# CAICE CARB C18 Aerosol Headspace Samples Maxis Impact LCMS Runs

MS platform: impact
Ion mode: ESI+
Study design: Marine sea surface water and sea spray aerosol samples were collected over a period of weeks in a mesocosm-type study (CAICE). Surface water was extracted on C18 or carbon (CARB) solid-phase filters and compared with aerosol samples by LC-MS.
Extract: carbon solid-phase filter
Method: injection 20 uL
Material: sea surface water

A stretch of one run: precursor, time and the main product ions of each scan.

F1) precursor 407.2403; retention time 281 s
Mz 236.1064 Int 100; Mz 393.2152 Int 17; Mz 235.1033 Int 16; Mz 389.2299 Int 15; Mz 223.0996 Int 13; Mz 292.1476 Int 12
Mz 237.1147 Int 11; Mz 392.2233 Int 11; Mz 132.0684 Int 10; Mz 273.1300 Int 10; Mz 312.8312 Int 10; Mz 235.0291 Int 10
Mz 376.2954 Int 10; Mz 391.2958 Int 10; Mz 238.9412 Int 9; Mz 372.2101 Int 9; Mz 316.2662 Int 9; Mz 314.2431 Int 9
Mz 254.0308 Int 9; Mz 333.1820 Int 9; Mz 264.1318 Int 9; Mz 359.2581 Int 9; Mz 366.1277 Int 9; Mz 254.2242 Int 8
Mz 377.1407 Int 8; Mz 189.1086 Int 8; Mz 325.8719 Int 8; Mz 389.1480 Int 8; Mz 184.0916 Int 8; Mz 247.1217 Int 8
Mz 271.0897 Int 8; Mz 145.0755 Int 8; Mz 180.9805 Int 8; Mz 269.0701 Int 8; Mz 391.2032 Int 8; Mz 231.7330 Int 8

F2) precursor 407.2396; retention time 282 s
Mz 407.2449 Int 100; Mz 236.1055 Int 49; Mz 237.1055 Int 15; Mz 250.1305 Int 14; Mz 235.1007 Int 13; Mz 392.2211 Int 11
Mz 391.3031 Int 11; Mz 175.0930 Int 10; Mz 167.0131 Int 10; Mz 337.1629 Int 10; Mz 349.9196 Int 10; Mz 349.8750 Int 9
Mz 336.1575 Int 9; Mz 133.1423 Int 9; Mz 248.1355 Int 9; Mz 271.1083 Int 9; Mz 286.1138 Int 8; Mz 292.1668 Int 8
Mz 234.0910 Int 8; Mz 390.3492 Int 8; Mz 219.0377 Int 8; Mz 318.2034 Int 8; Mz 319.2365 Int 8; Mz 325.9258 Int 8
Mz 390.2480 Int 8; Mz 285.9120 Int 8; Mz 393.1947 Int 8; Mz 244.1513 Int 7; Mz 251.1013 Int 7; Mz 375.2276 Int 7
Mz 236.1797 Int 7; Mz 369.2810 Int 7; Mz 389.1519 Int 7; Mz 404.3048 Int 7; Mz 123.1031 Int 7; Mz 261.9870 Int 7

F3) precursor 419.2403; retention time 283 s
Mz 301.1913 Int 100; Mz 269.1658 Int 92; Mz 419.2423 Int 52; Mz 302.1938 Int 21; Mz 270.1719 Int 18; Mz 132.0680 Int 14
Mz 131.0606 Int 9; Mz 236.1063 Int 9; Mz 388.2150 Int 7; Mz 119.0608 Int 7; Mz 133.0744 Int 6; Mz 187.0926 Int 5
Mz 210.1046 Int 5; Mz 287.1789 Int 5; Mz 252.7710 Int 5; Mz 288.1928 Int 5; Mz 297.3588 Int 5; Mz 301.8746 Int 5
Mz 303.2038 Int 5; Mz 145.0782 Int 4; Mz 200.1431 Int 4; Mz 242.1807 Int 4; Mz 110.1123 Int 4; Mz 160.0535 Int 4
Mz 245.1652 Int 4; Mz 57.9863 Int 4; Mz 134.0779 Int 4; Mz 134.9635 Int 4; Mz 213.1448 Int 4; Mz 248.9350 Int 4
Mz 263.7796 Int 4; Mz 283.1883 Int 4; Mz 376.1450 Int 4; Mz 79.0288 Int 4; Mz 120.0597 Int 4; Mz 256.7829 Int 4

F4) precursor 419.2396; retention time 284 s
Mz 301.1924 Int 100; Mz 269.1661 Int 85; Mz 302.1962 Int 31; Mz 270.1689 Int 26; Mz 119.0624 Int 21; Mz 131.0658 Int 14
Mz 157.0786 Int 13; Mz 241.1718 Int 12; Mz 236.1095 Int 11; Mz 374.2424 Int 10; Mz 133.0748 Int 9; Mz 132.0745 Int 8
Mz 207.0891 Int 8; Mz 215.1569 Int 8; Mz 248.1795 Int 8; Mz 303.1198 Int 8; Mz 173.0807 Int 8; Mz 201.1262 Int 8
Mz 221.0880 Int 7; Mz 404.2011 Int 7; Mz 400.3325 Int 7; Mz 245.1284 Int 7; Mz 245.1721 Int 7; Mz 399.2609 Int 7
Mz 303.2068 Int 7; Mz 186.1208 Int 7; Mz 201.1544 Int 7; Mz 226.9990 Int 7; Mz 282.2122 Int 7; Mz 210.9385 Int 6
Mz 302.2584 Int 6; Mz 146.0830 Int 6; Mz 216.9796 Int 6; Mz 159.0887 Int 6; Mz 172.0980 Int 6; Mz 238.1796 Int 6

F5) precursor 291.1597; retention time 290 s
Mz 291.1597 Int 100; Mz 248.1047 Int 19; Mz 235.1022 Int 12; Mz 249.1235 Int 10; Mz 274.1385 Int 9; Mz 245.0862 Int 8
Mz 247.0959 Int 6; Mz 246.0955 Int 6; Mz 221.0938 Int 5; Mz 263.1288 Int 5; Mz 131.0648 Int 4; Mz 197.0912 Int 4
Mz 246.8249 Int 4; Mz 237.0362 Int 4; Mz 192.9122 Int 4; Mz 273.0807 Int 4; Mz 209.1042 Int 4; Mz 189.1417 Int 4
Mz 272.0715 Int 4; Mz 272.2105 Int 4; Mz 195.0780 Int 4; Mz 219.1688 Int 4; Mz 220.0778 Int 4; Mz 261.1187 Int 4
Mz 264.1317 Int 4; Mz 189.0621 Int 3; Mz 201.1007 Int 3; Mz 62.0172 Int 3; Mz 238.1089 Int 3; Mz 259.1111 Int 3
Mz 261.1412 Int 3; Mz 147.0845 Int 3; Mz 194.0684 Int 3; Mz 262.1287 Int 3; Mz 222.0861 Int 3; Mz 184.0889 Int 3

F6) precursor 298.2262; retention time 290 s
Mz 298.2275 Int 100; Mz 145.0723 Int 14; Mz 295.9580 Int 11; Mz 195.0947 Int 10; Mz 261.1862 Int 9; Mz 209.9876 Int 9
Mz 256.9773 Int 9; Mz 274.1530 Int 9; Mz 279.1442 Int 9; Mz 212.9417 Int 8; Mz 105.0694 Int 8; Mz 139.0765 Int 8
Mz 133.0689 Int 8; Mz 192.1727 Int 8; Mz 199.0278 Int 8; Mz 208.9991 Int 8; Mz 130.1625 Int 8; Mz 198.9930 Int 8
Mz 132.0685 Int 8; Mz 235.9506 Int 8; Mz 259.0919 Int 8; Mz 101.0582 Int 7; Mz 205.1619 Int 7; Mz 210.9875 Int 7
Mz 158.0747 Int 7; Mz 190.9479 Int 7; Mz 193.1304 Int 7; Mz 200.9875 Int 7; Mz 162.0800 Int 6; Mz 192.1506 Int 6
Mz 296.1736 Int 6; Mz 240.9896 Int 5; Mz 281.2041 Int 5; Mz 145.0968 Int 4; Mz 161.0260 Int 4

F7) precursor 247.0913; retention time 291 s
Mz 245.2032 Int 100; Mz 132.0663 Int 31; Mz 146.0854 Int 21; Mz 176.1287 Int 13; Mz 107.9342 Int 12; Mz 105.0368 Int 10
Mz 174.1104 Int 9; Mz 159.0914 Int 9; Mz 68.8799 Int 9; Mz 163.1349 Int 9; Mz 203.1560 Int 9; Mz 131.0625 Int 9
Mz 145.0774 Int 8; Mz 198.0499 Int 8; Mz 236.1003 Int 8; Mz 188.1336 Int 8; Mz 146.1142 Int 8; Mz 161.1093 Int 8
Mz 173.1107 Int 8; Mz 133.0733 Int 7; Mz 233.1215 Int 7; Mz 178.7936 Int 7; Mz 142.1750 Int 6; Mz 177.9092 Int 6

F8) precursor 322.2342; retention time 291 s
Mz 290.2131 Int 100; Mz 320.1658 Int 36; Mz 123.0701 Int 35; Mz 179.1305 Int 34; Mz 273.1136 Int 25; Mz 166.1201 Int 24
Mz 191.1267 Int 23; Mz 192.1369 Int 23; Mz 248.2046 Int 23; Mz 121.1079 Int 22; Mz 157.1087 Int 22; Mz 136.0741 Int 21
Mz 209.1632 Int 21; Mz 275.0890 Int 21; Mz 285.1091 Int 21; Mz 122.0596 Int 20; Mz 312.1599 Int 20; Mz 205.1563 Int 19
Mz 235.1237 Int 19; Mz 131.0557 Int 18; Mz 274.1300 Int 18; Mz 262.9762 Int 18; Mz 227.0529 Int 18; Mz 291.2129 Int 18
Mz 167.0620 Int 17; Mz 264.1028 Int 17; Mz 130.9692 Int 17; Mz 207.1653 Int 17; Mz 262.2165 Int 17; Mz 105.0103 Int 16
Mz 183.1163 Int 16; Mz 275.1186 Int 16; Mz 78.9830 Int 15; Mz 176.7839 Int 15; Mz 234.1824 Int 15; Mz 320.3106 Int 15

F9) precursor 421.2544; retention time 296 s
Mz 236.1110 Int 100; Mz 215.1527 Int 20; Mz 407.2387 Int 15; Mz 187.0143 Int 15; Mz 244.9509 Int 14; Mz 309.0268 Int 14
Mz 403.2860 Int 13; Mz 340.9025 Int 13; Mz 283.2285 Int 12; Mz 317.2076 Int 12; Mz 294.2467 Int 12; Mz 187.0878 Int 12
Mz 376.2608 Int 12; Mz 145.0801 Int 12; Mz 194.1598 Int 11; Mz 367.2396 Int 11; Mz 291.1780 Int 11; Mz 406.2418 Int 11
Mz 244.1859 Int 11; Mz 260.2583 Int 11; Mz 277.6906 Int 11; Mz 364.2072 Int 11; Mz 127.1133 Int 10; Mz 177.0112 Int 10
Mz 204.0924 Int 10; Mz 192.1479 Int 10; Mz 243.1584 Int 10; Mz 403.2554 Int 10; Mz 419.2544 Int 10; Mz 158.9811 Int 10
Mz 246.1693 Int 10; Mz 309.1911 Int 10; Mz 404.2650 Int 10; Mz 301.1427 Int 9; Mz 303.9096 Int 9; Mz 191.1624 Int 9

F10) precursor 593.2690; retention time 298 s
Mz 593.2774 Int 100; Mz 303.1265 Int 27; Mz 247.1006 Int 16; Mz 290.1596 Int 10; Mz 383.1809 Int 10; Mz 291.1679 Int 10
Mz 550.2313 Int 8; Mz 304.1277 Int 8; Mz 465.2124 Int 8; Mz 524.9650 Int 8; Mz 527.1998 Int 7; Mz 284.9445 Int 7
Mz 427.1644 Int 7; Mz 248.1096 Int 7; Mz 350.0425 Int 7; Mz 236.9719 Int 6; Mz 510.1858 Int 6; Mz 551.2246 Int 6
Mz 256.1588 Int 6; Mz 353.2119 Int 6; Mz 433.1377 Int 6; Mz 471.8711 Int 6; Mz 307.1644 Int 6; Mz 379.2134 Int 6
Mz 430.1879 Int 6; Mz 184.9019 Int 6; Mz 186.9926 Int 6; Mz 289.1447 Int 6; Mz 290.9541 Int 6; Mz 384.1856 Int 6
Mz 136.1049 Int 6; Mz 305.1481 Int 6; Mz 367.1558 Int 6; Mz 383.4226 Int 6; Mz 234.0911 Int 5; Mz 323.0710 Int 5

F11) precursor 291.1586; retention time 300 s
Mz 291.1617 Int 100; Mz 273.1165 Int 59; Mz 248.1084 Int 43; Mz 261.1136 Int 21; Mz 272.1064 Int 21; Mz 274.1241 Int 20
Mz 247.1008 Int 14; Mz 262.1111 Int 10; Mz 235.1032 Int 10; Mz 146.0877 Int 10; Mz 263.1270 Int 8; Mz 157.0719 Int 6
Mz 234.0881 Int 6; Mz 168.9176 Int 6; Mz 232.0884 Int 6; Mz 236.0942 Int 6; Mz 260.1236 Int 6; Mz 203.0738 Int 6
Mz 208.0947 Int 6; Mz 98.9760 Int 6; Mz 237.1250 Int 6; Mz 249.1016 Int 6; Mz 159.0994 Int 5; Mz 131.0580 Int 5
Mz 215.1540 Int 5; Mz 233.2035 Int 5; Mz 158.0997 Int 5; Mz 112.1099 Int 5; Mz 259.0919 Int 5; Mz 119.0877 Int 5
Mz 161.1850 Int 5; Mz 206.1600 Int 5; Mz 182.0522 Int 5; Mz 246.0757 Int 5; Mz 106.0726 Int 5; Mz 98.0286 Int 5

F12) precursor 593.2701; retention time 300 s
Mz 593.2728 Int 100; Mz 303.1223 Int 73; Mz 304.1202 Int 24; Mz 291.1610 Int 22; Mz 247.0987 Int 21; Mz 576.2690 Int 20
Mz 290.1531 Int 19; Mz 427.1555 Int 19; Mz 248.0968 Int 17; Mz 110.0622 Int 16; Mz 406.9441 Int 14; Mz 262.9825 Int 14
Mz 411.7922 Int 14; Mz 220.1191 Int 14; Mz 384.1972 Int 14; Mz 420.9500 Int 14; Mz 427.1906 Int 13; Mz 584.1571 Int 13
Mz 186.9980 Int 13; Mz 368.1508 Int 13; Mz 276.1320 Int 13; Mz 381.8822 Int 13; Mz 175.1062 Int 12; Mz 288.1468 Int 12
Mz 365.2287 Int 12; Mz 501.1800 Int 12; Mz 575.2367 Int 12; Mz 305.1365 Int 12; Mz 450.8666 Int 12; Mz 294.9600 Int 12
Mz 489.3997 Int 12; Mz 235.0931 Int 12; Mz 399.8352 Int 12; Mz 551.2277 Int 12; Mz 575.2902 Int 12; Mz 266.9769 Int 11

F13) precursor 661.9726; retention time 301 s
Mz 433.3056 Int 100; Mz 341.2606 Int 28; Mz 622.0338 Int 26; Mz 434.3099 Int 17; Mz 359.2681 Int 16; Mz 641.3157 Int 15
Mz 313.2571 Int 14; Mz 342.2709 Int 13; Mz 353.9674 Int 13; Mz 415.2969 Int 13; Mz 345.7958 Int 12; Mz 128.9494 Int 12
Mz 186.9964 Int 12; Mz 536.8917 Int 12; Mz 161.0716 Int 11; Mz 173.0442 Int 10; Mz 269.0007 Int 10; Mz 660.2941 Int 10
Mz 360.2720 Int 10; Mz 343.2710 Int 10; Mz 359.3073 Int 10; Mz 361.2625 Int 10; Mz 433.3945 Int 10; Mz 435.3133 Int 10
Mz 555.0864 Int 10; Mz 416.2978 Int 9; Mz 426.9977 Int 9; Mz 495.2726 Int 9; Mz 561.3661 Int 9; Mz 580.8220 Int 9
Mz 596.3122 Int 9; Mz 473.9989 Int 9; Mz 477.9815 Int 9; Mz 641.6512 Int 9; Mz 298.9453 Int 9; Mz 310.1501 Int 9

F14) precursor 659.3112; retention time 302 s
Mz 433.3043 Int 100; Mz 341.2584 Int 35; Mz 434.3072 Int 31; Mz 359.2708 Int 16; Mz 642.3134 Int 14; Mz 641.3013 Int 9
Mz 475.3150 Int 8; Mz 561.3536 Int 8; Mz 393.9369 Int 7; Mz 562.3536 Int 7; Mz 432.2900 Int 6; Mz 435.3095 Int 6
Mz 349.1689 Int 6; Mz 225.1722 Int 6; Mz 359.1754 Int 6; Mz 433.3928 Int 6; Mz 232.1572 Int 6; Mz 344.9791 Int 6
Mz 521.7809 Int 6; Mz 176.1288 Int 5; Mz 433.1628 Int 5; Mz 357.8690 Int 5; Mz 615.1932 Int 5; Mz 642.1299 Int 5
Mz 561.2831 Int 5; Mz 380.9621 Int 5; Mz 221.1557 Int 5; Mz 227.0590 Int 5; Mz 345.9511 Int 5; Mz 402.8671 Int 5
Mz 495.1886 Int 5; Mz 463.0878 Int 5; Mz 608.8423 Int 5; Mz 415.2968 Int 5; Mz 417.1605 Int 5; Mz 489.7872 Int 5

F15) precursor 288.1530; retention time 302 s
Mz 248.1053 Int 100; Mz 274.1357 Int 65; Mz 273.1121 Int 65; Mz 271.2154 Int 55; Mz 286.1039 Int 50; Mz 145.0850 Int 43
Mz 231.1615 Int 42; Mz 211.0993 Int 39; Mz 258.1729 Int 37; Mz 185.1103 Int 35; Mz 145.1113 Int 35; Mz 189.9848 Int 35
Mz 132.0639 Int 34; Mz 167.8598 Int 31; Mz 217.1936 Int 31; Mz 234.0963 Int 30; Mz 187.1178 Int 28; Mz 258.0816 Int 28
Mz 173.9793 Int 28; Mz 221.1561 Int 28; Mz 251.1961 Int 28; Mz 253.8916 Int 28; Mz 169.0806 Int 27; Mz 196.1075 Int 27
Mz 211.1234 Int 26; Mz 285.0958 Int 26; Mz 173.1070 Int 26; Mz 245.0858 Int 26; Mz 186.1208 Int 25; Mz 231.0677 Int 25
Mz 247.1018 Int 25; Mz 275.1385 Int 25; Mz 119.0640 Int 25; Mz 215.0508 Int 25; Mz 261.2507 Int 25; Mz 185.9283 Int 24

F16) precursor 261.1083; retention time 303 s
Mz 259.2177 Int 100; Mz 132.0694 Int 40; Mz 146.0805 Int 20; Mz 259.1037 Int 12; Mz 133.0758 Int 10; Mz 149.1077 Int 9
Mz 98.9744 Int 9; Mz 131.0569 Int 8; Mz 251.1330 Int 8; Mz 145.0802 Int 8; Mz 213.1508 Int 8; Mz 243.1709 Int 8
Mz 146.9423 Int 7; Mz 147.0918 Int 7; Mz 164.0353 Int 7; Mz 130.9988 Int 7; Mz 235.0901 Int 7; Mz 60.0843 Int 7
Mz 175.0037 Int 7; Mz 173.1096 Int 7; Mz 218.1852 Int 7; Mz 114.9470 Int 7; Mz 117.8994 Int 6; Mz 193.1056 Int 6
Mz 255.1891 Int 6; Mz 64.9885 Int 6; Mz 81.9639 Int 6; Mz 113.0595 Int 6; Mz 248.1044 Int 6; Mz 157.0738 Int 5
Mz 55.9927 Int 5; Mz 226.1490 Int 5; Mz 229.1522 Int 5; Mz 246.0820 Int 5; Mz 99.0017 Int 5; Mz 259.0088 Int 5

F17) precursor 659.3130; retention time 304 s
Mz 433.3064 Int 100; Mz 434.3367 Int 29; Mz 344.9901 Int 24; Mz 434.3051 Int 24; Mz 415.3004 Int 22; Mz 375.1894 Int 22
Mz 475.9143 Int 22; Mz 213.0782 Int 21; Mz 561.3681 Int 20; Mz 417.1157 Int 18; Mz 202.8643 Int 18; Mz 154.9997 Int 17
Mz 222.1626 Int 17; Mz 475.8548 Int 17; Mz 113.0637 Int 17; Mz 642.3220 Int 16; Mz 236.1065 Int 16; Mz 476.0488 Int 16
Mz 354.2555 Int 15; Mz 415.0147 Int 15; Mz 245.1066 Int 15; Mz 277.1277 Int 15; Mz 327.0973 Int 15; Mz 646.3492 Int 15
Mz 147.0918 Int 14; Mz 160.0988 Int 14; Mz 265.9383 Int 14; Mz 300.6978 Int 14; Mz 386.3955 Int 14; Mz 561.1605 Int 14
Mz 321.9212 Int 14; Mz 433.8624 Int 14; Mz 539.2025 Int 14; Mz 246.9343 Int 14; Mz 360.2817 Int 14; Mz 475.3202 Int 13

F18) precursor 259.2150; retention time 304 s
Mz 259.2190 Int 100; Mz 132.0687 Int 38; Mz 132.0913 Int 18; Mz 98.9769 Int 17; Mz 215.1582 Int 15; Mz 145.0778 Int 14
Mz 147.0913 Int 14; Mz 257.1996 Int 11; Mz 133.0752 Int 10; Mz 171.0618 Int 10; Mz 173.1069 Int 10; Mz 201.1572 Int 9
Mz 199.1682 Int 8; Mz 160.0989 Int 8; Mz 161.1346 Int 8; Mz 172.1011 Int 8; Mz 131.0623 Int 8; Mz 133.9513 Int 8
Mz 158.9983 Int 8; Mz 214.1215 Int 8; Mz 119.1356 Int 7; Mz 175.9916 Int 7; Mz 116.9534 Int 7; Mz 169.0418 Int 7
Mz 229.1402 Int 7; Mz 189.0923 Int 7; Mz 146.0802 Int 7; Mz 211.1263 Int 7; Mz 67.0535 Int 6; Mz 257.1592 Int 6
Mz 142.9563 Int 5; Mz 150.9930 Int 5; Mz 257.0061 Int 5; Mz 229.1854 Int 5; Mz 148.9766 Int 4

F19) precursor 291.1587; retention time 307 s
Mz 291.1609 Int 100; Mz 248.1072 Int 40; Mz 247.1020 Int 20; Mz 249.1131 Int 19; Mz 235.0959 Int 16; Mz 274.1302 Int 13
Mz 274.1548 Int 13; Mz 209.1346 Int 9; Mz 119.0650 Int 9; Mz 158.9963 Int 9; Mz 289.1894 Int 9; Mz 144.0688 Int 9
Mz 221.0822 Int 9; Mz 159.1016 Int 8; Mz 197.0942 Int 8; Mz 273.0711 Int 8; Mz 121.1212 Int 8; Mz 223.1021 Int 7
Mz 258.0817 Int 7; Mz 222.0859 Int 7; Mz 219.1439 Int 7; Mz 246.0881 Int 7; Mz 142.0566 Int 7; Mz 143.0663 Int 7
Mz 224.1530 Int 7; Mz 78.0035 Int 6; Mz 167.9268 Int 6; Mz 209.0857 Int 6; Mz 117.8345 Int 6; Mz 125.9927 Int 6
Mz 257.1498 Int 6; Mz 233.0823 Int 6; Mz 114.9492 Int 6; Mz 129.0940 Int 6; Mz 182.0175 Int 6; Mz 273.1204 Int 6

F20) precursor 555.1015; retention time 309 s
Mz 327.0301 Int 100; Mz 337.0264 Int 91; Mz 329.0254 Int 70; Mz 339.0284 Int 68; Mz 328.0353 Int 36; Mz 330.0337 Int 19
Mz 413.1980 Int 15; Mz 311.0053 Int 14; Mz 534.2918 Int 14; Mz 329.8473 Int 14; Mz 335.1811 Int 14; Mz 338.0274 Int 14
Mz 191.8450 Int 14; Mz 553.3499 Int 14; Mz 477.7730 Int 13; Mz 511.2603 Int 13; Mz 311.2719 Int 13; Mz 445.3277 Int 13
Mz 309.0204 Int 13; Mz 276.2215 Int 12; Mz 309.0760 Int 12; Mz 436.8000 Int 12; Mz 312.0246 Int 12; Mz 330.2880 Int 12
Mz 327.1551 Int 12; Mz 360.8432 Int 12; Mz 399.1877 Int 12; Mz 263.1311 Int 12; Mz 387.8947 Int 12; Mz 474.8784 Int 12
Mz 248.9666 Int 11; Mz 222.1775 Int 11; Mz 313.1903 Int 11; Mz 367.2666 Int 11; Mz 520.3557 Int 11; Mz 320.9228 Int 10

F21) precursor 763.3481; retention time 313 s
Mz 537.3440 Int 100; Mz 763.3508 Int 40; Mz 445.2974 Int 33; Mz 538.3446 Int 29; Mz 747.3474 Int 16; Mz 267.0646 Int 14
Mz 250.1337 Int 13; Mz 665.3683 Int 12; Mz 519.3325 Int 12; Mz 663.2267 Int 12; Mz 538.4175 Int 11; Mz 629.3795 Int 11
Mz 374.2577 Int 10; Mz 496.0117 Int 10; Mz 463.3058 Int 10; Mz 589.0118 Int 10; Mz 599.7840 Int 10; Mz 447.2470 Int 10
Mz 735.8283 Int 10; Mz 539.3533 Int 10; Mz 279.1605 Int 9; Mz 289.0374 Int 9; Mz 699.0694 Int 9; Mz 550.8263 Int 9
Mz 583.7343 Int 9; Mz 606.0092 Int 9; Mz 628.3472 Int 9; Mz 322.9280 Int 9; Mz 540.3526 Int 9; Mz 609.2032 Int 9
Mz 609.3425 Int 9; Mz 418.8434 Int 8; Mz 461.8388 Int 8; Mz 507.7682 Int 8; Mz 746.4767 Int 8; Mz 259.1687 Int 8

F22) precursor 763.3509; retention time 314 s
Mz 537.3441 Int 100; Mz 538.3491 Int 36; Mz 445.2896 Int 20; Mz 763.3585 Int 18; Mz 446.2997 Int 18; Mz 746.3596 Int 14
Mz 250.1220 Int 11; Mz 745.3470 Int 11; Mz 539.3477 Int 9; Mz 579.3547 Int 9; Mz 747.3450 Int 9; Mz 263.1439 Int 8
Mz 427.8650 Int 8; Mz 236.1065 Int 7; Mz 577.8162 Int 7; Mz 207.9026 Int 7; Mz 224.0963 Int 7; Mz 168.0582 Int 7
Mz 440.9363 Int 7; Mz 704.8807 Int 7; Mz 433.2827 Int 7; Mz 500.8107 Int 7; Mz 426.9154 Int 7; Mz 464.2433 Int 7
Mz 519.3344 Int 7; Mz 538.2239 Int 6; Mz 626.3751 Int 6; Mz 143.0632 Int 6; Mz 501.2469 Int 6; Mz 531.8719 Int 6
Mz 516.2403 Int 6; Mz 629.3397 Int 6; Mz 748.3307 Int 6; Mz 395.9521 Int 6; Mz 535.3275 Int 6; Mz 540.5099 Int 6

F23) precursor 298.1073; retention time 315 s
Mz 298.1110 Int 100; Mz 198.9947 Int 14; Mz 236.1022 Int 9; Mz 167.9191 Int 8; Mz 110.9528 Int 8; Mz 243.0563 Int 8
Mz 210.1537 Int 8; Mz 280.9776 Int 7; Mz 106.0276 Int 7; Mz 271.0991 Int 7; Mz 157.0116 Int 7; Mz 119.0596 Int 6
Mz 282.0887 Int 6; Mz 200.9915 Int 6; Mz 246.1195 Int 6; Mz 239.1105 Int 6; Mz 132.0697 Int 6; Mz 237.1588 Int 6
Mz 168.0531 Int 6; Mz 208.9910 Int 6; Mz 293.1631 Int 6; Mz 199.0128 Int 6; Mz 144.0831 Int 5; Mz 180.9780 Int 5
Mz 240.9188 Int 5; Mz 152.8927 Int 5; Mz 119.0813 Int 5; Mz 199.9942 Int 5; Mz 159.0965 Int 5; Mz 153.9074 Int 5
Mz 178.9320 Int 5; Mz 256.9552 Int 5; Mz 272.1156 Int 5; Mz 281.0820 Int 5

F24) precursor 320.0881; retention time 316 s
Mz 267.1529 Int 100; Mz 238.1091 Int 92; Mz 293.1721 Int 76; Mz 237.1189 Int 68; Mz 178.1242 Int 65; Mz 307.1853 Int 63
Mz 157.0926 Int 60; Mz 149.1271 Int 58; Mz 140.1079 Int 55; Mz 111.0806 Int 54; Mz 248.1075 Int 54; Mz 224.0928 Int 53
Mz 98.9780 Int 48; Mz 127.0730 Int 47; Mz 259.0952 Int 46; Mz 137.1299 Int 45; Mz 289.0612 Int 45; Mz 199.1064 Int 44
Mz 262.9826 Int 44; Mz 303.1617 Int 44; Mz 235.0200 Int 43; Mz 224.8589 Int 42; Mz 273.1136 Int 42; Mz 272.0991 Int 41
Mz 291.1304 Int 41; Mz 174.0947 Int 40; Mz 182.8876 Int 39; Mz 251.1238 Int 39; Mz 291.1431 Int 39; Mz 313.1584 Int 38
Mz 171.0826 Int 36; Mz 285.1192 Int 36; Mz 261.1381 Int 35; Mz 286.1946 Int 35; Mz 320.0864 Int 35; Mz 304.2356 Int 34

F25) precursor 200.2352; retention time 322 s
Mz 98.9751 Int 100; Mz 146.9472 Int 23; Mz 200.2362 Int 18; Mz 48.9743 Int 16; Mz 100.9563 Int 15; Mz 130.0764 Int 14
Mz 170.0827 Int 14; Mz 144.9556 Int 14; Mz 116.9835 Int 14; Mz 159.0840 Int 12; Mz 118.0031 Int 12; Mz 132.0844 Int 12
Mz 119.0552 Int 12; Mz 154.9700 Int 12; Mz 155.0542 Int 12; Mz 136.9530 Int 10; Mz 152.9664 Int 10; Mz 134.9601 Int 10
Mz 109.1047 Int 9; Mz 187.1451 Int 9; Mz 145.0845 Int 8; Mz 184.0944 Int 7; Mz 126.9639 Int 4

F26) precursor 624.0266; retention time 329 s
Mz 622.0294 Int 100; Mz 540.0081 Int 13; Mz 477.9876 Int 4; Mz 475.9962 Int 4; Mz 558.0143 Int 4; Mz 393.9738 Int 3
Mz 415.9790 Int 2; Mz 541.0075 Int 2; Mz 331.9519 Int 2

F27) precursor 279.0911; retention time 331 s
Mz 259.1003 Int 100; Mz 201.0470 Int 82; Mz 219.0589 Int 30; Mz 260.1016 Int 23; Mz 131.0620 Int 19; Mz 121.0905 Int 14
Mz 277.1125 Int 13; Mz 248.9132 Int 12; Mz 173.0468 Int 12; Mz 261.0997 Int 12; Mz 172.0386 Int 11; Mz 122.9995 Int 10
Mz 220.0602 Int 10; Mz 258.0944 Int 10; Mz 133.1035 Int 10; Mz 183.1998 Int 10; Mz 198.9943 Int 10; Mz 242.9354 Int 10
Mz 130.9693 Int 10; Mz 262.1128 Int 10; Mz 262.1868 Int 9; Mz 191.0663 Int 9; Mz 212.9796 Int 9; Mz 210.9270 Int 8
Mz 234.1312 Int 8; Mz 243.1462 Int 8; Mz 185.0643 Int 8; Mz 202.0488 Int 8; Mz 127.0506 Int 8; Mz 138.9734 Int 8
Mz 156.8472 Int 8; Mz 119.0857 Int 7; Mz 154.8983 Int 7; Mz 261.9100 Int 7; Mz 247.1063 Int 6; Mz 185.0941 Int 5

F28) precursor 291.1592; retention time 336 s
Mz 291.1618 Int 100; Mz 230.1560 Int 68; Mz 234.0892 Int 36; Mz 248.1072 Int 29; Mz 231.1575 Int 26; Mz 289.1432 Int 24
Mz 249.1111 Int 24; Mz 188.1054 Int 15; Mz 174.0886 Int 13; Mz 216.1779 Int 11; Mz 215.1279 Int 10; Mz 275.1287 Int 10
Mz 164.1169 Int 10; Mz 186.0949 Int 10; Mz 257.1611 Int 9; Mz 162.0914 Int 9; Mz 224.0696 Int 9; Mz 110.0602 Int 9
Mz 149.1296 Int 8; Mz 243.0532 Int 8; Mz 247.1008 Int 8; Mz 274.1384 Int 8; Mz 282.0052 Int 8; Mz 140.9637 Int 8
Mz 188.1338 Int 8; Mz 241.8426 Int 8; Mz 84.8992 Int 8; Mz 183.0975 Int 8; Mz 130.9738 Int 7; Mz 165.1173 Int 7
Mz 233.1005 Int 7; Mz 227.9288 Int 7; Mz 233.0792 Int 7; Mz 289.0005 Int 7; Mz 289.1021 Int 7; Mz 175.0853 Int 7

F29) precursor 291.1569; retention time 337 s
Mz 171.1395 Int 100; Mz 230.1544 Int 64; Mz 231.1553 Int 27; Mz 248.1054 Int 20; Mz 249.1119 Int 16; Mz 187.0965 Int 16
Mz 247.0968 Int 16; Mz 131.0603 Int 13; Mz 289.1505 Int 12; Mz 201.1164 Int 11; Mz 233.0974 Int 11; Mz 234.0902 Int 11
Mz 289.2710 Int 9; Mz 275.1369 Int 9; Mz 148.0811 Int 8; Mz 237.1129 Int 8; Mz 80.0933 Int 7; Mz 174.1011 Int 7
Mz 248.1421 Int 7; Mz 239.1228 Int 7; Mz 272.1189 Int 7; Mz 127.1089 Int 7; Mz 173.0837 Int 7; Mz 189.1197 Int 7
Mz 145.0970 Int 6; Mz 187.1423 Int 6; Mz 179.1821 Int 6; Mz 273.1028 Int 6; Mz 120.0925 Int 6; Mz 159.0665 Int 6
Mz 176.1051 Int 6; Mz 249.1392 Int 6; Mz 211.1119 Int 6; Mz 216.1574 Int 6; Mz 161.0993 Int 6; Mz 200.1111 Int 6

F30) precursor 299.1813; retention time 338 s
Mz 299.1851 Int 100; Mz 208.9893 Int 13; Mz 158.1749 Int 12; Mz 206.0660 Int 11; Mz 277.9095 Int 11; Mz 102.9683 Int 10
Mz 152.1486 Int 9; Mz 158.9611 Int 9; Mz 143.0918 Int 9; Mz 200.0813 Int 9; Mz 210.9951 Int 9; Mz 98.9780 Int 9
Mz 132.0571 Int 9; Mz 198.9932 Int 8; Mz 260.0596 Int 8; Mz 89.0457 Int 8; Mz 282.0820 Int 8; Mz 229.1553 Int 8
Mz 297.0956 Int 8; Mz 269.1486 Int 8; Mz 172.9317 Int 8; Mz 204.9371 Int 8; Mz 234.9713 Int 8; Mz 251.8804 Int 8
Mz 257.2134 Int 8; Mz 177.0881 Int 7; Mz 273.1269 Int 7; Mz 297.2253 Int 7; Mz 287.1341 Int 7; Mz 283.2186 Int 7
Mz 145.0682 Int 7; Mz 275.2737 Int 7; Mz 175.1274 Int 6; Mz 225.1066 Int 6; Mz 191.1900 Int 6; Mz 219.1497 Int 6

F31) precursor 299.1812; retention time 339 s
Mz 256.9669 Int 100; Mz 271.1028 Int 97; Mz 299.1810 Int 82; Mz 219.1733 Int 76; Mz 198.9973 Int 73; Mz 138.1053 Int 72
Mz 210.9891 Int 70; Mz 140.1857 Int 68; Mz 123.1142 Int 62; Mz 174.1183 Int 61; Mz 225.1467 Int 61; Mz 211.1090 Int 59
Mz 147.1136 Int 58; Mz 156.0761 Int 58; Mz 232.9092 Int 58; Mz 264.8725 Int 58; Mz 297.1417 Int 58; Mz 145.0779 Int 57
Mz 272.1164 Int 57; Mz 133.0713 Int 56; Mz 172.9027 Int 56; Mz 208.9910 Int 54; Mz 210.9212 Int 54; Mz 130.1059 Int 53
Mz 157.0963 Int 53; Mz 210.1162 Int 52; Mz 160.0938 Int 51; Mz 255.8916 Int 51; Mz 252.9324 Int 49; Mz 130.1561 Int 48
Mz 200.9894 Int 47; Mz 258.1104 Int 46; Mz 137.1113 Int 44; Mz 181.1603 Int 44; Mz 276.9986 Int 44; Mz 279.7789 Int 44

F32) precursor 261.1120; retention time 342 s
Mz 261.1144 Int 100; Mz 143.0609 Int 28; Mz 193.1193 Int 9; Mz 151.1185 Int 6; Mz 220.0905 Int 5; Mz 130.0394 Int 5
Mz 98.9741 Int 4; Mz 165.1312 Int 4; Mz 123.0814 Int 3; Mz 131.0398 Int 3; Mz 247.0907 Int 3; Mz 119.0631 Int 3
Mz 158.9977 Int 3; Mz 259.2217 Int 3; Mz 144.0621 Int 3; Mz 177.0117 Int 3; Mz 133.0989 Int 3; Mz 138.1378 Int 3
Mz 194.1267 Int 3; Mz 145.0743 Int 3; Mz 164.1678 Int 3; Mz 116.0453 Int 3; Mz 133.0805 Int 3; Mz 147.1110 Int 3
Mz 225.1510 Int 3; Mz 107.0889 Int 3; Mz 137.1020 Int 3; Mz 189.1388 Int 3; Mz 121.1036 Int 3; Mz 175.1122 Int 3
Mz 197.1500 Int 3; Mz 243.1452 Int 2; Mz 259.0857 Int 2; Mz 119.0813 Int 2; Mz 160.0008 Int 2; Mz 245.0838 Int 2

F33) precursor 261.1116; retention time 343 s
Mz 261.1153 Int 100; Mz 143.0603 Int 33; Mz 116.9857 Int 12; Mz 144.0640 Int 10; Mz 116.0484 Int 10; Mz 119.0552 Int 9
Mz 98.9729 Int 9; Mz 158.9990 Int 7; Mz 181.1278 Int 7; Mz 130.0327 Int 6; Mz 201.1459 Int 6; Mz 259.1042 Int 6
Mz 151.1152 Int 6; Mz 71.0305 Int 6; Mz 158.0773 Int 6; Mz 183.1109 Int 6; Mz 207.9714 Int 5; Mz 259.1880 Int 5
Mz 187.8856 Int 5; Mz 88.0558 Int 5; Mz 157.1012 Int 5; Mz 225.1537 Int 5; Mz 217.0851 Int 5; Mz 132.0685 Int 5
Mz 175.9045 Int 5; Mz 128.0792 Int 4; Mz 145.0807 Int 4; Mz 117.8414 Int 4; Mz 243.9934 Int 4; Mz 111.0827 Int 4
Mz 118.1154 Int 4; Mz 207.1120 Int 4; Mz 244.1238 Int 4; Mz 259.2169 Int 4; Mz 72.9812 Int 4; Mz 134.9613 Int 4

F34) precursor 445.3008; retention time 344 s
Mz 413.2816 Int 100; Mz 275.1737 Int 41; Mz 443.2923 Int 29; Mz 297.1533 Int 27; Mz 243.1512 Int 27; Mz 414.2849 Int 27
Mz 139.1117 Int 26; Mz 355.2742 Int 26; Mz 197.1137 Int 26; Mz 120.0642 Int 24; Mz 186.9954 Int 24; Mz 244.1922 Int 24
Mz 274.2190 Int 24; Mz 145.0801 Int 23; Mz 201.1008 Int 23; Mz 276.2049 Int 22; Mz 104.9900 Int 21; Mz 277.0912 Int 21
Mz 352.2597 Int 20; Mz 161.0741 Int 20; Mz 423.4016 Int 20; Mz 149.0931 Int 19; Mz 292.1290 Int 19; Mz 213.1101 Int 19
Mz 287.1239 Int 19; Mz 214.9458 Int 18; Mz 231.1886 Int 18; Mz 242.2540 Int 18; Mz 286.0770 Int 18; Mz 132.0730 Int 18
Mz 236.1004 Int 18; Mz 307.9059 Int 18; Mz 352.0321 Int 18; Mz 426.2870 Int 18; Mz 263.2343 Int 17; Mz 380.8882 Int 17

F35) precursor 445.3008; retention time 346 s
Mz 445.3049 Int 100; Mz 275.1632 Int 24; Mz 243.1541 Int 23; Mz 428.3094 Int 18; Mz 414.2735 Int 16; Mz 427.1785 Int 14
Mz 443.3549 Int 14; Mz 85.0458 Int 14; Mz 201.0977 Int 14; Mz 155.1087 Int 13; Mz 119.0585 Int 13; Mz 159.1191 Int 13
Mz 275.1756 Int 13; Mz 413.3191 Int 13; Mz 287.1374 Int 13; Mz 173.1032 Int 13; Mz 442.3698 Int 13; Mz 129.9834 Int 12
Mz 255.1955 Int 12; Mz 290.0019 Int 12; Mz 364.1786 Int 12; Mz 318.9845 Int 12; Mz 338.2679 Int 12; Mz 413.2844 Int 12
Mz 359.1113 Int 11; Mz 361.8864 Int 11; Mz 149.0251 Int 11; Mz 220.9845 Int 11; Mz 322.9603 Int 11; Mz 398.2545 Int 11
Mz 121.0992 Int 10; Mz 344.8830 Int 10; Mz 411.2639 Int 10; Mz 412.2606 Int 10; Mz 225.1543 Int 10; Mz 416.2634 Int 10

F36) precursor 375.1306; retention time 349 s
Mz 245.2032 Int 100; Mz 292.1222 Int 74; Mz 290.9542 Int 65; Mz 245.0973 Int 63; Mz 158.0023 Int 61; Mz 139.1164 Int 60
Mz 132.0708 Int 59; Mz 360.1710 Int 58; Mz 373.2993 Int 57; Mz 257.0875 Int 55; Mz 355.2899 Int 54; Mz 357.2034 Int 54
Mz 174.0829 Int 53; Mz 232.9638 Int 53; Mz 155.0047 Int 49; Mz 297.1088 Int 49; Mz 198.1032 Int 48; Mz 253.7617 Int 48
Mz 270.9425 Int 48; Mz 316.1744 Int 48; Mz 191.1460 Int 47; Mz 348.1256 Int 46; Mz 146.0927 Int 45; Mz 147.0870 Int 45
Mz 208.9534 Int 45; Mz 219.1468 Int 45; Mz 222.9339 Int 45; Mz 234.1034 Int 45; Mz 332.9531 Int 45; Mz 334.1370 Int 45
Mz 123.0855 Int 44; Mz 271.0964 Int 44; Mz 336.8249 Int 43; Mz 173.1357 Int 42; Mz 274.9802 Int 42; Mz 287.2250 Int 42

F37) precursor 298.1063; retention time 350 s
Mz 198.9893 Int 100; Mz 281.0943 Int 66; Mz 171.0983 Int 56; Mz 203.1080 Int 51; Mz 296.0951 Int 51; Mz 137.0927 Int 49
Mz 210.9761 Int 49; Mz 282.3158 Int 48; Mz 151.9696 Int 47; Mz 294.9738 Int 46; Mz 200.9993 Int 44; Mz 271.1033 Int 43
Mz 295.7120 Int 43; Mz 171.1347 Int 42; Mz 133.1012 Int 41; Mz 237.1037 Int 41; Mz 183.1486 Int 39; Mz 237.1895 Int 39
Mz 265.0214 Int 39; Mz 139.1071 Int 38; Mz 116.9878 Int 37; Mz 277.1410 Int 37; Mz 194.9421 Int 36; Mz 253.9454 Int 36
Mz 132.0685 Int 35; Mz 173.1436 Int 35; Mz 186.0611 Int 35; Mz 209.9837 Int 35; Mz 282.0664 Int 35; Mz 250.9786 Int 34
Mz 255.1351 Int 33; Mz 282.2791 Int 33; Mz 208.9972 Int 30; Mz 258.9801 Int 29; Mz 98.9820 Int 27; Mz 228.0669 Int 26

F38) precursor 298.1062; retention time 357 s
Mz 298.1099 Int 100; Mz 271.1019 Int 22; Mz 198.9932 Int 17; Mz 200.9954 Int 16; Mz 180.9969 Int 11; Mz 183.0923 Int 11
Mz 208.9950 Int 11; Mz 280.2850 Int 11; Mz 133.0898 Int 11; Mz 198.9159 Int 10; Mz 221.1326 Int 10; Mz 229.1615 Int 9
Mz 132.0729 Int 9; Mz 274.9673 Int 9; Mz 281.0879 Int 9; Mz 156.8896 Int 9; Mz 145.0971 Int 9; Mz 150.1294 Int 8
Mz 199.9971 Int 8; Mz 209.7851 Int 8; Mz 237.0764 Int 8; Mz 281.1779 Int 8; Mz 159.0878 Int 8; Mz 252.1964 Int 8
Mz 182.0686 Int 8; Mz 213.9443 Int 8; Mz 256.9763 Int 8; Mz 210.9870 Int 8; Mz 161.0213 Int 8; Mz 209.0197 Int 8
Mz 164.0686 Int 7; Mz 271.1589 Int 7; Mz 182.9309 Int 6; Mz 212.9420 Int 6; Mz 98.9741 Int 6; Mz 270.0794 Int 6

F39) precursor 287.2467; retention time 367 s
Mz 287.2481 Int 100; Mz 132.0674 Int 14; Mz 145.0764 Int 11; Mz 133.0697 Int 10; Mz 246.1041 Int 8; Mz 242.0717 Int 6
Mz 119.0641 Int 6; Mz 131.0604 Int 6; Mz 136.0146 Int 6; Mz 234.0967 Int 6; Mz 142.0828 Int 6; Mz 209.1376 Int 6
Mz 285.1296 Int 5; Mz 135.0908 Int 5; Mz 159.0892 Int 5; Mz 199.0955 Int 5; Mz 200.0984 Int 5; Mz 184.0838 Int 5
Mz 271.1851 Int 5; Mz 229.0502 Int 5; Mz 208.7926 Int 5; Mz 236.1190 Int 5; Mz 183.9624 Int 5; Mz 146.0448 Int 4
Mz 225.1937 Int 4; Mz 248.1141 Int 4; Mz 253.1288 Int 4; Mz 140.1107 Int 4; Mz 185.9935 Int 4; Mz 177.0459 Int 4
Mz 131.0809 Int 4; Mz 247.1065 Int 4; Mz 235.9296 Int 4; Mz 271.2080 Int 4; Mz 98.9741 Int 4; Mz 135.1348 Int 4

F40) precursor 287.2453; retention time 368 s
Mz 287.2493 Int 100; Mz 145.0750 Int 23; Mz 132.0686 Int 21; Mz 242.0746 Int 10; Mz 272.0895 Int 8; Mz 119.0640 Int 8
Mz 109.8538 Int 8; Mz 139.1048 Int 7; Mz 253.1793 Int 7; Mz 133.0831 Int 7; Mz 215.1529 Int 7; Mz 257.1944 Int 7
Mz 175.0170 Int 7; Mz 105.0634 Int 7; Mz 189.1416 Int 7; Mz 202.1372 Int 6; Mz 172.1064 Int 6; Mz 190.9839 Int 6
Mz 226.9063 Int 6; Mz 234.0882 Int 6; Mz 257.1613 Int 6; Mz 237.1117 Int 6; Mz 268.2328 Int 6; Mz 123.0812 Int 6
Mz 227.9529 Int 6; Mz 285.1194 Int 5; Mz 219.1675 Int 5; Mz 270.7659 Int 5; Mz 167.9217 Int 5; Mz 199.0757 Int 5
Mz 113.8411 Int 5; Mz 144.0569 Int 5; Mz 146.0855 Int 4; Mz 168.9307 Int 4; Mz 86.8915 Int 4; Mz 180.9754 Int 4
